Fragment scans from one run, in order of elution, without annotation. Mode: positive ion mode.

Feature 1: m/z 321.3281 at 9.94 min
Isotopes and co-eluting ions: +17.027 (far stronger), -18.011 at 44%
strong (>30%): 197.147 191.109 190.115 187.151 183.127 182.806 182.115 181.954 167.061 165.179 165.038 163.045 159.836 149.027 145.957 141.847 137.064 132.834 129.076 127.078 123.049 121.958 121.106 118.001 113.126 112.101 109.105 69.017

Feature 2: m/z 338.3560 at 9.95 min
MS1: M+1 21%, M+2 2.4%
strong (>30%): 135.120 121.103 114.095 111.120 109.105 100.077 97.102 95.088 83.089 81.073 71.088 69.071 57.072 55.057
medium (5-30%): 338.360 321.332 163.151 149.137 139.115 128.108 125.102 123.119 107.086 93.074 86.061 85.104 79.055 67.055

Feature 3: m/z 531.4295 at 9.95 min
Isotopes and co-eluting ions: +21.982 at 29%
strong (>30%): 105.002
medium (5-30%): 345.216 273.198 123.014 111.117 97.107 85.103 73.029 71.087 57.071
weak (<5%): 369.895 354.736 349.231 298.789 291.207 197.187 197.066 195.175 193.107 170.899 147.080 127.149 113.139 99.126 87.983 86.103 83.087 43.024

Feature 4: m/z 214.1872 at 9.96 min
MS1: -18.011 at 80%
strong (>30%): 196.079 152.035 133.969 128.977 112.046 111.013 110.097 109.068 95.089 93.072 91.056 81.073 79.056 74.981 69.888 68.998 67.055 55.056 43.055
medium (5-30%): 120.981 118.083 116.921 116.055 107.034 106.906 105.957 104.881 104.121

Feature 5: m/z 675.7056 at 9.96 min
strong (>30%): 338.360
medium (5-30%): 658.215 657.873 649.010 639.874 610.461 594.188 578.964 547.620 530.085 501.947 500.493 428.185 418.501 396.357 384.288 369.004 368.704 368.280 367.413 356.061 336.826 327.284 321.324 303.317 285.076 272.978 94.960

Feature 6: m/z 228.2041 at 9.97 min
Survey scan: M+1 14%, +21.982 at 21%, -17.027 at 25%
strong (>30%): 109.105 95.089 81.071 69.072 67.059 55.055
medium (5-30%): 197.815 171.988 169.094 150.978 147.121 133.110 123.119 119.087 105.074 104.049 97.065 96.092 93.073 85.064 83.091 79.056 70.067 57.071 43.018
weak (<5%): 122.930 122.163 119.857

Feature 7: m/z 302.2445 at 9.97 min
strong (>30%): 241.098 233.894 203.112 201.176 199.874 177.839 168.016 123.120 113.063 109.073 105.062 96.019 95.085 85.072 83.025 81.072 75.043 69.072 67.059 57.072
medium (5-30%): 155.136 154.090 153.017 152.841 149.995 148.885 148.181 146.887

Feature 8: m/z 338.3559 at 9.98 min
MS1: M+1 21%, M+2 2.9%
strong (>30%): 135.120 121.103 97.103 95.088 83.087 81.071 71.086 69.072 57.071 55.055
medium (5-30%): 338.360 303.312 163.151 149.137 128.112 125.099 123.119 114.095 111.121 109.104 107.087 100.077 93.073 86.061 85.102 79.055 67.054 43.055

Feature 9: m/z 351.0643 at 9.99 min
strong (>30%): 333.184 309.153 101.073
medium (5-30%): 189.092 187.007 168.875 168.109 166.797 159.031 154.010 149.091 148.087 135.004 121.101 119.035 116.877 111.130 107.089 98.007 94.051 89.059 87.912 84.084 83.089 60.045 59.062 45.020 40.961

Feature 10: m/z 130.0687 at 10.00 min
strong (>30%): 130.069 84.046
medium (5-30%): 103.058 77.040 70.068 57.070 56.051 44.050 41.039
weak (<5%): 128.055 105.047 102.044 98.872 95.984 93.982 91.998 88.085 85.032 83.057 75.902 74.086 72.086 71.086 59.911 52.959 44.969 43.019 42.036

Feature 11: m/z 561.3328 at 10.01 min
strong (>30%): 534.314 517.283
medium (5-30%): 547.742 524.745 509.022 499.893 489.307 487.193 472.744 440.967 436.719 420.767 416.208 380.284 358.436 338.117 337.301 331.739 325.794 311.208 267.882 201.150 179.926 130.151 77.010 75.007 73.094 46.065

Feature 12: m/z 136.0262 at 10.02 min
strong (>30%): 136.026 119.038
medium (5-30%): 109.011 94.042 92.025 91.056 77.041 67.031 65.038
weak (<5%): 121.092 118.068 117.058 93.060 82.042 68.978 55.029

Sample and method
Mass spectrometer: ABI Sciex 6600 TripleTOF
Preparation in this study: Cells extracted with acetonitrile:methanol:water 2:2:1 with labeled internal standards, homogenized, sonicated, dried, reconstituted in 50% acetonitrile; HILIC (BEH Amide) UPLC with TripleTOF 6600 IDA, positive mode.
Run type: pooled QC
Sample: treatment: quality control; material: Breast cancer cells; sample source: MCF-7 cell; chromatography: Reversed phase; ACQUITY UPLC BEH Amide (100 x 2.1mm,1.7um)
Title: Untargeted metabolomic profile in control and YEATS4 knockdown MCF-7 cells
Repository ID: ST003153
